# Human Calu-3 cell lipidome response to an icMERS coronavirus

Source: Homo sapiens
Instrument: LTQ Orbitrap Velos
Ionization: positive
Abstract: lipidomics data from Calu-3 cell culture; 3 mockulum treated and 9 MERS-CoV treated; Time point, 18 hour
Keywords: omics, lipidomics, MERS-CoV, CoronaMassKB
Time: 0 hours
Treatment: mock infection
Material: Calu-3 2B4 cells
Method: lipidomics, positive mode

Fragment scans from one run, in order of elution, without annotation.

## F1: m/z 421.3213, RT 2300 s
mzs: [403.355, 277.130, 276.143, 128.074, 126.989, 85.049, 295.217, 275.278, 294.301, 363.298, 404.450, 361.229, 129.112, 385.410, 376.404, 71.055, 291.290, 72.068, 339.143, 155.027, 86.084, 217.194, 149.150, 137.097, 290.281, 378.956, 263.180, 205.207, 165.105, 113.138, 95.108, 151.171, 347.312, 87.109, 262.305, 279.292]
intensities: [100, 84, 49, 42, 41, 32, 25, 22, 18, 13, 12, 12, 11, 9, 9, 8, 8, 7, 7, 7, 7, 6, 5, 5, 5, 4, 4, 4, 4, 4, 4, 4, 4, 4, 4, 4]

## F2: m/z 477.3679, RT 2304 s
mzs: [459.403, 460.355, 419.477, 417.354, 416.476, 418.391, 403.358, 431.474, 391.778, 361.299, 123.068, 433.527, 389.166, 415.394, 151.096, 432.889, 395.334, 165.090, 421.437, 137.109, 434.130, 393.351, 441.540, 352.235, 193.099, 207.044, 435.193, 365.428, 359.307, 349.389, 408.358, 211.222, 329.255, 355.373, 271.134, 209.199]
intensities: [100, 47, 21, 15, 11, 8, 6, 5, 5, 5, 5, 5, 4, 4, 4, 4, 4, 4, 3, 3, 3, 3, 3, 3, 3, 3, 3, 3, 3, 2, 2, 2, 2, 2, 2, 2]

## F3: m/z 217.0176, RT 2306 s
mzs: [157.044, 199.188, 173.039, 155.033, 175.975, 158.023, 175.102, 129.065, 147.052, 161.171, 181.094, 111.037, 134.997, 115.022, 103.057, 200.147, 149.022, 193.980, 177.172, 153.067, 141.082]
intensities: [100, 44, 43, 36, 30, 10, 10, 9, 8, 8, 7, 5, 5, 4, 2, 2, 2, 1, 1, 1, 1]

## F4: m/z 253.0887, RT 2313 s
mzs: [235.161, 211.057, 195.062, 192.969, 59.048, 217.204, 196.187, 236.273, 168.835, 225.199, 95.111, 179.178, 207.189, 197.175, 209.985, 139.035, 123.105, 234.271, 153.144, 163.153, 155.097, 150.853, 97.113, 176.963, 175.097, 111.150, 137.128, 112.128, 165.179, 188.978, 69.095, 126.921, 121.137, 115.035, 133.055, 135.170]
intensities: [100, 84, 63, 37, 29, 25, 24, 21, 14, 9, 9, 8, 8, 7, 6, 6, 5, 4, 4, 4, 4, 4, 3, 3, 3, 3, 3, 2, 2, 2, 2, 2, 2, 2, 2, 2]

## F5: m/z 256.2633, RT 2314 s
mzs: [239.198, 238.266, 220.247, 214.177, 196.225, 221.168, 195.209, 180.998, 213.197, 198.184, 185.224, 130.109, 174.106, 177.140, 98.097, 179.143, 111.114, 131.019, 228.100, 85.051, 168.972, 163.032, 229.170, 171.098, 178.179, 150.181, 144.132, 137.122, 154.106, 158.134, 156.026, 103.111, 234.263, 183.124, 161.202, 129.076]
intensities: [100, 100, 60, 44, 33, 22, 21, 20, 20, 16, 16, 15, 14, 12, 11, 11, 11, 10, 10, 10, 9, 9, 8, 8, 7, 7, 7, 7, 6, 6, 5, 5, 4, 4, 4, 3]

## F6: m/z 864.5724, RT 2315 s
mzs: [846.672, 830.736, 828.758, 510.392, 847.655, 461.311, 511.399, 777.783, 509.349, 462.321, 805.674, 779.277, 776.684, 679.813, 782.704, 833.170, 820.981, 686.562, 726.529, 314.111, 822.664, 653.767, 763.564, 697.462, 602.076, 805.059, 734.741, 540.377, 806.702, 772.850, 802.461, 678.213, 723.900, 700.692, 808.159, 463.461]
intensities: [100, 28, 12, 10, 9, 8, 8, 8, 7, 7, 6, 6, 5, 5, 4, 4, 4, 3, 3, 2, 2, 2, 2, 2, 2, 2, 2, 2, 2, 2, 2, 1, 1, 1, 1, 1]

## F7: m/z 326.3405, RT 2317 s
mzs: [308.216, 250.963, 309.187, 267.223, 266.111, 280.287, 290.356, 252.123, 291.253, 318.894, 264.291, 174.991, 169.099, 123.093, 285.111, 278.181, 294.341, 270.338, 263.165, 221.101, 261.278, 82.012, 223.252, 269.225, 127.059, 248.224, 268.184, 232.137, 105.072, 240.787, 244.183, 180.105, 184.905, 125.096, 197.173, 220.232]
intensities: [100, 78, 48, 30, 27, 17, 14, 13, 12, 11, 10, 9, 9, 6, 6, 6, 6, 5, 5, 5, 5, 5, 5, 5, 5, 4, 4, 4, 4, 4, 4, 4, 4, 4, 4, 4]

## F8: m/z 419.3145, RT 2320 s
mzs: [275.108, 127.031, 293.159, 85.047, 71.036, 148.968, 261.144, 289.124, 141.054, 113.066, 401.369, 167.052, 99.059, 279.181, 307.242, 273.255]
intensities: [100, 79, 39, 26, 10, 10, 7, 6, 5, 5, 3, 3, 2, 2, 2, 2]

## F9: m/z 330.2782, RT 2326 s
mzs: [270.072, 312.240, 313.241, 272.074, 227.253, 245.051, 253.118, 247.972, 249.114, 203.084, 191.075, 239.977, 270.966, 322.274, 287.974, 219.181, 295.213, 251.897, 209.090, 255.027, 294.249, 254.005, 130.072, 207.169, 128.980, 213.114, 177.012, 196.009, 284.237, 193.010, 224.264, 169.025, 229.021, 298.174, 176.139, 187.141]
intensities: [100, 98, 66, 24, 22, 22, 22, 18, 18, 18, 15, 15, 14, 14, 13, 12, 12, 12, 12, 11, 11, 10, 10, 9, 8, 8, 8, 7, 7, 7, 7, 7, 7, 6, 6, 6]

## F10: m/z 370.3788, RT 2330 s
mzs: [195.036, 352.357, 116.968, 300.326, 329.008, 310.998, 268.950, 353.045, 128.953, 159.015, 282.315, 95.085, 109.101, 192.897, 314.314, 118.983, 97.101, 106.086, 252.952, 295.003, 104.992, 123.116, 222.150, 260.843, 225.275, 104.000]
intensities: [100, 16, 11, 8, 7, 7, 7, 5, 4, 3, 3, 3, 3, 2, 2, 2, 2, 2, 2, 2, 1, 1, 1, 1, 1, 1]

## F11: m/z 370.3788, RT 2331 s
mzs: [352.348, 328.961, 353.287, 195.074, 314.372, 311.067, 294.958, 296.216, 310.256, 111.131, 106.033, 165.986, 354.224, 362.151, 268.807, 286.924, 289.001, 109.038, 273.722, 254.268, 334.711, 285.120, 253.069, 298.363, 97.073, 324.403, 227.129, 202.976, 95.105, 309.265, 112.152, 175.078, 185.146, 327.145, 138.072, 265.164]
intensities: [100, 55, 21, 15, 15, 9, 7, 7, 5, 5, 5, 5, 4, 4, 4, 4, 4, 4, 3, 3, 3, 3, 3, 3, 3, 3, 3, 3, 3, 2, 2, 2, 2, 2, 2, 2]

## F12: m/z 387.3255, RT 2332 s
mzs: [201.045, 369.335, 173.035, 219.047, 202.080, 370.406, 187.115, 267.136]
intensities: [100, 23, 7, 7, 3, 2, 2, 1]

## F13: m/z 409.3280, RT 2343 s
mzs: [391.325, 392.452, 151.121, 349.430, 122.983, 390.425, 109.069, 95.033, 351.221, 350.241, 157.018, 207.175, 165.119, 111.082, 353.291, 137.104, 324.837, 267.154, 297.119, 233.265, 327.291, 347.058, 277.241, 121.032, 307.257, 125.050, 265.202, 193.070, 367.320, 225.133, 279.241, 366.390, 169.064, 251.212, 363.360, 255.121]
intensities: [100, 17, 13, 12, 10, 9, 9, 8, 8, 7, 6, 6, 6, 5, 5, 5, 5, 5, 5, 4, 4, 4, 4, 3, 3, 3, 3, 3, 3, 3, 3, 3, 3, 3, 3, 3]

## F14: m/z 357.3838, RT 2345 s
mzs: [339.345, 100.112, 296.329, 128.954, 287.004, 190.183, 115.038, 213.952, 114.053, 205.132, 164.058]
intensities: [100, 14, 12, 11, 8, 7, 6, 6, 6, 6, 5]

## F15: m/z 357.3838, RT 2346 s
mzs: [339.343, 340.275, 296.256, 269.141, 348.899, 315.283, 225.130, 283.338, 171.118, 316.252, 287.331, 189.229, 151.038, 295.301, 191.192, 193.156, 135.142, 261.026, 150.021, 271.956, 231.022, 309.279, 311.181, 267.236, 292.025, 297.152, 211.166, 127.101, 183.039, 161.186, 239.202, 114.102, 258.020, 355.830, 277.050, 203.081]
intensities: [100, 22, 8, 6, 6, 5, 5, 4, 4, 4, 4, 4, 3, 3, 3, 3, 3, 2, 2, 2, 2, 2, 2, 2, 2, 2, 2, 2, 2, 2, 2, 2, 2, 2, 2, 2]

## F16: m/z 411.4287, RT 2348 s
mzs: [393.342, 216.970, 351.317, 394.383, 369.249, 326.282, 100.070, 329.306, 309.282, 353.219, 123.151, 217.923, 323.374, 267.182, 337.283, 327.042, 379.378, 380.416, 283.333, 239.210, 333.314, 355.351, 313.357, 293.212, 261.216, 95.097, 205.205, 225.186, 368.209, 382.710, 324.682, 215.137, 219.246, 286.150, 370.046, 182.016]
intensities: [100, 97, 37, 29, 18, 14, 12, 10, 9, 9, 9, 9, 8, 7, 7, 7, 7, 7, 6, 6, 6, 5, 5, 5, 5, 5, 4, 4, 4, 4, 4, 4, 4, 4, 4, 4]

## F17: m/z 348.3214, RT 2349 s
mzs: [330.306, 287.799, 302.329, 331.340, 320.351, 290.201, 230.173, 137.121, 277.280, 174.995, 305.177, 266.169, 263.002, 260.223, 312.327, 267.094, 110.090, 340.100, 268.269, 306.307, 129.021, 275.322, 284.350, 163.199, 281.116, 107.939, 298.373, 205.181, 295.138, 209.176, 140.169, 334.301, 246.212, 259.177, 124.050, 195.091]
intensities: [100, 17, 16, 13, 12, 9, 8, 8, 7, 7, 5, 5, 5, 5, 5, 5, 4, 4, 4, 4, 4, 4, 3, 3, 3, 3, 3, 3, 3, 3, 3, 2, 2, 2, 2, 2]

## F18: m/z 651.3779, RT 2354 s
mzs: [539.256, 595.319, 651.381, 483.194, 184.073]
intensities: [100, 89, 34, 6, 5]

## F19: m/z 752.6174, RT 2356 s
mzs: [171.138, 283.263, 184.073, 227.201, 133.086, 287.118, 361.273, 741.664, 274.231, 380.357, 619.565, 153.946]
intensities: [100, 92, 15, 8, 4, 3, 2, 2, 2, 2, 2, 2]

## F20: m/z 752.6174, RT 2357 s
mzs: [441.361, 283.236, 171.140, 735.593, 734.761, 694.828, 392.343, 184.033, 693.682, 364.421, 707.912, 680.458, 654.661, 284.308, 709.719, 708.665, 692.696, 651.576, 655.630, 632.983, 689.073, 446.832, 611.661, 667.526, 649.515, 716.839, 717.809, 564.531, 265.172, 697.461, 670.836, 577.357, 363.253, 255.321, 710.815, 695.905]
intensities: [100, 88, 22, 20, 11, 9, 8, 8, 7, 6, 6, 5, 5, 5, 5, 5, 4, 4, 4, 3, 3, 3, 3, 3, 3, 2, 2, 2, 2, 2, 2, 2, 2, 2, 2, 2]

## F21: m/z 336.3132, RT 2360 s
mzs: [318.310, 319.313, 276.214, 321.387, 84.056, 292.241, 192.135, 279.103, 252.118, 224.078, 107.119, 238.208, 140.083, 277.326, 164.206, 301.358, 244.279, 280.182, 304.205, 308.042, 294.245, 300.278, 226.145, 125.005, 248.201, 210.267, 247.231, 121.101, 179.156, 289.087, 307.291, 174.109, 234.873, 322.338, 99.066, 180.092]
intensities: [100, 69, 36, 32, 31, 26, 18, 17, 15, 14, 13, 13, 13, 11, 9, 9, 9, 8, 8, 8, 8, 7, 7, 7, 7, 6, 6, 5, 5, 4, 4, 4, 4, 4, 3, 3]

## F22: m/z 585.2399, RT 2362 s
mzs: [568.174, 211.162, 340.037, 566.794, 565.720, 525.121, 568.801, 137.133, 527.348, 472.554]
intensities: [100, 30, 19, 6, 3, 1, 1, 1, 1, 1]

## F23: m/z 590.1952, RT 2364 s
mzs: [573.520, 572.604, 571.688, 554.660, 532.265, 530.657, 395.333, 529.659, 447.341, 547.719, 505.273, 335.219, 394.292, 506.107, 558.724, 441.494, 504.255, 544.294, 546.588, 281.201, 517.494, 528.757, 555.691, 552.404, 350.226, 515.444, 279.132, 243.137, 417.514, 542.639, 399.738, 445.367, 291.300, 462.980, 391.065, 242.194]
intensities: [100, 56, 32, 12, 11, 9, 7, 7, 7, 7, 7, 6, 6, 6, 5, 5, 4, 4, 4, 4, 4, 4, 4, 4, 4, 4, 4, 3, 3, 3, 3, 3, 3, 3, 3, 3]

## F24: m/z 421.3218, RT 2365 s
mzs: [403.427, 276.128, 277.135, 126.996, 404.416, 128.162, 295.219, 85.085, 275.051, 294.170, 385.460, 355.379, 148.986, 337.192, 151.078, 150.031, 263.218, 363.359, 309.254, 293.203, 361.394, 109.067, 72.095, 217.099, 321.310, 393.455, 291.311, 125.058, 364.404, 389.741, 290.264, 305.302, 333.336, 235.288, 227.136, 347.368]
intensities: [100, 69, 61, 37, 27, 27, 26, 23, 23, 17, 11, 9, 8, 7, 7, 7, 6, 6, 6, 6, 5, 5, 5, 5, 5, 5, 4, 4, 4, 4, 4, 4, 4, 4, 4, 3]

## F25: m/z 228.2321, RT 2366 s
mzs: [211.198, 210.122, 186.138, 128.081, 192.091, 88.023, 102.122, 167.864, 115.031, 116.130, 175.099, 169.100, 185.055, 84.104, 182.999, 200.144, 187.002, 171.041, 113.106, 160.115, 98.044, 193.197, 154.095, 130.164, 144.072, 58.064, 156.135, 124.956, 60.090]
intensities: [100, 94, 44, 29, 28, 17, 17, 12, 10, 10, 10, 10, 10, 8, 6, 6, 6, 6, 6, 6, 4, 4, 4, 3, 3, 2, 2, 2, 1]

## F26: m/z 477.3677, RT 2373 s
mzs: [459.473, 460.379, 458.843, 419.311, 417.343, 421.332, 433.493, 405.416, 420.330, 418.336, 469.205, 432.662, 434.302, 445.436, 449.482, 108.925, 305.291, 377.389, 461.327, 357.294, 317.335, 415.297, 395.314, 435.485, 271.037, 431.507, 389.271, 323.280, 355.347, 396.180, 387.305, 442.316, 306.187, 321.347, 211.155, 402.410]
intensities: [100, 40, 15, 13, 12, 10, 7, 6, 5, 5, 4, 4, 4, 4, 4, 4, 4, 4, 3, 3, 3, 3, 3, 3, 2, 2, 2, 2, 2, 2, 2, 2, 2, 2, 2, 2]

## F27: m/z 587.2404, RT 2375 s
mzs: [570.140, 211.234, 342.015, 568.552, 213.245, 341.105, 340.201, 475.569, 529.526, 527.188, 551.291, 567.506, 552.538, 502.310, 383.406, 444.374, 503.133, 542.975, 361.326]
intensities: [100, 16, 10, 9, 6, 5, 4, 4, 3, 3, 3, 2, 2, 1, 1, 1, 1, 1, 1]

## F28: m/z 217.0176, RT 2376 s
mzs: [157.007, 199.023, 173.094, 155.086, 175.973, 175.171, 111.084, 128.965, 158.023, 115.056, 198.144, 164.006, 87.009, 123.018, 199.995, 194.083, 146.957, 159.193, 163.175, 140.011, 160.149, 54.973, 114.058, 89.054, 134.019, 103.979, 95.025, 189.128, 169.172]
intensities: [100, 73, 60, 56, 30, 13, 11, 9, 8, 8, 6, 6, 5, 5, 4, 4, 3, 3, 2, 2, 2, 2, 2, 2, 1, 1, 1, 1, 1]

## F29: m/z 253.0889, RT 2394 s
mzs: [235.173, 211.070, 192.962, 195.009, 59.044, 196.117, 236.205, 217.229, 138.162, 197.193, 178.061, 139.000, 174.944, 179.140, 207.210, 141.063, 193.957, 151.067, 225.194, 137.039, 97.125, 155.105, 123.093, 109.092, 169.081, 209.090, 177.020, 191.131, 71.035, 115.091, 133.041, 208.167, 153.112, 221.077, 119.117, 211.955]
intensities: [100, 84, 50, 48, 27, 25, 20, 17, 8, 8, 7, 5, 5, 4, 4, 4, 4, 4, 4, 4, 3, 3, 3, 3, 3, 3, 3, 2, 2, 2, 2, 2, 2, 2, 2, 1]

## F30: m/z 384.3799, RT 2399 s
mzs: [366.322, 323.315, 367.285, 356.427, 175.127, 337.258, 342.313, 324.243, 103.056, 349.404, 325.231, 338.327, 272.323, 271.295, 327.037, 270.328, 299.047, 326.199, 300.047, 341.341, 239.190, 208.847, 253.149, 335.314, 104.928, 342.994, 311.212, 179.127, 264.225, 185.072, 156.024, 89.986, 163.105, 211.221, 213.233, 296.104]
intensities: [100, 83, 37, 19, 15, 15, 11, 11, 10, 8, 6, 5, 4, 4, 3, 3, 3, 3, 3, 3, 3, 3, 3, 2, 2, 2, 2, 2, 2, 2, 2, 2, 2, 2, 1, 1]
